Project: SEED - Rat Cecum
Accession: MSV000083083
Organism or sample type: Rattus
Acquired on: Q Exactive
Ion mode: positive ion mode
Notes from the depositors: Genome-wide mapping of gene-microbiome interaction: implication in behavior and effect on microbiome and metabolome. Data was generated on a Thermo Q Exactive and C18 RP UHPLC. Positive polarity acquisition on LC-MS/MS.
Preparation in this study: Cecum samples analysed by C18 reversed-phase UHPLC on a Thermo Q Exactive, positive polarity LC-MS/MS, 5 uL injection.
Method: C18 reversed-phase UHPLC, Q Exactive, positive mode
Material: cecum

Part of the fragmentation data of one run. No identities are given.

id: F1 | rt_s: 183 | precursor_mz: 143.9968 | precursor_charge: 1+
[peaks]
(62.929, 4%)
(78.997, 10%)
(84.960, 100%)
(97.008, 25%)
(102.970, 21%)
(120.023, 93%)
(121.966, 33%)
(122.019, 98%)
//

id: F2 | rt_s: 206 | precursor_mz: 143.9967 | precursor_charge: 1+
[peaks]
(78.997, 9%)
(79.018, 9%)
(84.960, 100%)
(97.007, 25%)
(102.013, 9%)
(102.970, 16%)
(103.956, 8%)
(120.023, 84%)
(121.966, 36%)
(122.019, 86%)
//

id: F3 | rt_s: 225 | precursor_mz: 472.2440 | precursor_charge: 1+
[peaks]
(168.066, 9%)
(180.102, 100%)
(303.169, 29%)
(347.160, 29%)
//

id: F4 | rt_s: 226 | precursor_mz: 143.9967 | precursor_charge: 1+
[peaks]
(62.929, 5%)
(78.997, 5%)
(79.018, 10%)
(84.960, 85%)
(97.008, 23%)
(102.970, 15%)
(120.023, 64%)
(121.966, 38%)
(122.019, 100%)
//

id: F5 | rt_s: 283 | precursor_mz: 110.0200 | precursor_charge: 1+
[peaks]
(67.054, 19%)
(77.999, 10%)
(87.004, 100%)
(96.009, 7%)
//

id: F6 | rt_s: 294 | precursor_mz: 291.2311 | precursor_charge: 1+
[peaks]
(67.055, 16%)
(81.070, 61%)
(83.085, 10%)
(93.070, 38%)
(95.085, 90%)
(107.085, 67%)
(109.101, 51%)
(121.101, 91%)
(123.117, 41%)
(135.117, 50%)
(137.132, 11%)
(149.132, 37%)
(163.149, 13%)
(181.122, 11%)
(231.211, 100%)
(255.210, 14%)
(273.221, 13%)
(291.229, 51%)
//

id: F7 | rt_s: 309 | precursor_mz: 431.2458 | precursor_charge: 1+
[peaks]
(75.026, 20%)
(121.101, 14%)
(202.973, 14%)
(250.893, 14%)
(253.783, 14%)
(431.245, 100%)
//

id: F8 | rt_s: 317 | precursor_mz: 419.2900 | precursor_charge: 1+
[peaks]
(81.964, 49%)
(94.860, 50%)
(145.102, 72%)
(185.133, 77%)
(282.912, 55%)
(320.673, 61%)
(344.420, 71%)
(419.292, 100%)
//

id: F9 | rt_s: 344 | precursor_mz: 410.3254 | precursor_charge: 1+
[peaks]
(77.894, 41%)
(88.090, 41%)
(240.883, 48%)
(325.955, 47%)
(335.145, 56%)
(357.281, 100%)
(407.165, 72%)
(410.320, 91%)
//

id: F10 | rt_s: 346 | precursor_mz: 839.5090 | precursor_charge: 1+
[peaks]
(91.911, 12%)
(95.085, 6%)
(115.097, 6%)
(219.006, 7%)
(268.906, 6%)
(308.731, 9%)
(342.047, 7%)
(409.181, 12%)
(411.199, 100%)
(429.208, 72%)
(436.286, 8%)
(748.447, 8%)
//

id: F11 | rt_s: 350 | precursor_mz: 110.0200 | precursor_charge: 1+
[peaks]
(67.054, 9%)
(77.999, 10%)
(87.004, 100%)
(96.009, 9%)
//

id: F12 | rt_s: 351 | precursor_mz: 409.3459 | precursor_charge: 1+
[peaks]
(81.070, 50%)
(95.085, 78%)
(107.085, 54%)
(109.101, 64%)
(119.085, 47%)
(121.101, 46%)
(133.101, 47%)
(135.117, 42%)
(145.101, 39%)
(147.117, 52%)
(149.133, 39%)
(159.116, 69%)
(161.133, 40%)
(173.133, 33%)
(187.148, 42%)
(201.163, 66%)
(203.180, 35%)
(409.349, 100%)
//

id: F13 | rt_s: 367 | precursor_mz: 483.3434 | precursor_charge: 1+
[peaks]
(89.923, 2%)
(91.911, 3%)
(98.074, 2%)
(118.862, 2%)
(228.923, 2%)
(483.343, 100%)
//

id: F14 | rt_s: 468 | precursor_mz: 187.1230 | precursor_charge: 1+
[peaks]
(83.086, 3%)
(88.022, 33%)
(122.964, 17%)
(145.980, 5%)
(187.122, 100%)
//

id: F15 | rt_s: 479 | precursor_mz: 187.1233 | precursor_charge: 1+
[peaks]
(88.022, 24%)
(122.964, 23%)
(144.020, 3%)
(145.101, 4%)
(187.123, 100%)
//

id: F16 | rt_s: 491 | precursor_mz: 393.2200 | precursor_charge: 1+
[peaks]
(74.004, 6%)
(103.924, 7%)
(117.856, 6%)
(172.155, 7%)
(251.309, 9%)
(307.135, 11%)
(309.152, 15%)
(311.168, 15%)
(329.177, 100%)
(347.188, 15%)
//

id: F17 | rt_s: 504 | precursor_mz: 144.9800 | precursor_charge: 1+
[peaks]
(62.929, 19%)
(103.956, 13%)
(121.966, 100%)
(144.982, 5%)
//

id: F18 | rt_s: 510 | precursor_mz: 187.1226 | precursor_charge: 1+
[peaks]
(62.890, 1%)
(83.085, 2%)
(88.022, 21%)
(97.019, 2%)
(122.965, 15%)
(145.980, 3%)
(187.123, 100%)
//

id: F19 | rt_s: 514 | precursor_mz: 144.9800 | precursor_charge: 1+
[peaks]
(62.929, 20%)
(103.956, 14%)
(121.966, 100%)
//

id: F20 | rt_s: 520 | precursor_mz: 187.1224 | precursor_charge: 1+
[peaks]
(66.097, 1%)
(67.965, 1%)
(83.086, 2%)
(88.022, 17%)
(122.965, 11%)
(154.954, 2%)
(187.123, 100%)
//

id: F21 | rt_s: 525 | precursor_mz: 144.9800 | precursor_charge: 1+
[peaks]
(62.929, 18%)
(103.955, 14%)
(121.966, 100%)
(144.982, 5%)
//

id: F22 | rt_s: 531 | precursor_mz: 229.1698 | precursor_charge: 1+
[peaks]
(196.922, 2%)
(229.169, 100%)
//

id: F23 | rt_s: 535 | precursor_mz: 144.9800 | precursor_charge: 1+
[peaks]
(62.929, 21%)
(103.956, 14%)
(121.966, 100%)
(144.982, 4%)
//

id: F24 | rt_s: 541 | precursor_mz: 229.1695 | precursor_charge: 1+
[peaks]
(212.116, 2%)
(229.170, 100%)
//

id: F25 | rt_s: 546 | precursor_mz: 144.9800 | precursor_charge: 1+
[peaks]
(62.929, 19%)
(103.955, 14%)
(120.965, 4%)
(121.966, 100%)
(144.982, 5%)
//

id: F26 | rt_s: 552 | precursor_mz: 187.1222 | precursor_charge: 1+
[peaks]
(53.969, 1%)
(65.021, 1%)
(83.085, 2%)
(88.021, 15%)
(121.953, 1%)
(122.964, 12%)
(145.980, 4%)
(154.954, 2%)
(159.960, 1%)
(187.122, 100%)
//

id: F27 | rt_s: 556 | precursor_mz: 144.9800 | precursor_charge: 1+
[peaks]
(62.929, 19%)
(103.955, 13%)
(121.966, 100%)
//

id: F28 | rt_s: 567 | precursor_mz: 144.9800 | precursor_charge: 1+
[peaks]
(62.929, 23%)
(103.955, 14%)
(121.966, 100%)
//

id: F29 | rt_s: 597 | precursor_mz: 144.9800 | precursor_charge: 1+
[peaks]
(62.929, 20%)
(103.955, 12%)
(121.966, 100%)
//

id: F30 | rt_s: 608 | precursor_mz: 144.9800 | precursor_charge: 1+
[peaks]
(62.929, 18%)
(103.956, 13%)
(121.966, 100%)
//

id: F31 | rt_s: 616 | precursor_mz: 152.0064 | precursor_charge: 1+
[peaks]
(78.999, 13%)
(88.004, 100%)
(89.002, 20%)
(97.009, 67%)
(98.007, 14%)
(106.998, 11%)
(108.145, 10%)
(115.964, 50%)
//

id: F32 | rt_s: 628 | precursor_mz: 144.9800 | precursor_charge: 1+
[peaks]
(62.929, 19%)
(103.956, 12%)
(121.966, 100%)
//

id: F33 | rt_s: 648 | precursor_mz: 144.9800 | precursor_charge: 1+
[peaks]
(62.929, 21%)
(103.955, 10%)
(121.966, 100%)
//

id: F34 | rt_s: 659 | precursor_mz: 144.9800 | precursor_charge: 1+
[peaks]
(62.929, 22%)
(103.955, 16%)
(121.966, 100%)
(144.982, 5%)
//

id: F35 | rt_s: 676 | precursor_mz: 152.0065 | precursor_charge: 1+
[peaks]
(67.029, 14%)
(81.869, 13%)
(88.004, 100%)
(89.959, 14%)
(93.881, 15%)
(93.902, 12%)
(95.072, 13%)
(97.009, 70%)
(111.020, 20%)
(131.124, 14%)
//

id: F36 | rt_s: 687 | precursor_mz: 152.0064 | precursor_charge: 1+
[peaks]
(61.080, 12%)
(61.904, 11%)
(88.004, 100%)
(89.002, 18%)
(89.882, 14%)
(97.009, 34%)
(97.958, 14%)
(115.964, 18%)
//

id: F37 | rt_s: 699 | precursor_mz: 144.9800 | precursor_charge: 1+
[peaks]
(62.929, 18%)
(103.956, 16%)
(121.966, 100%)
(144.982, 4%)
//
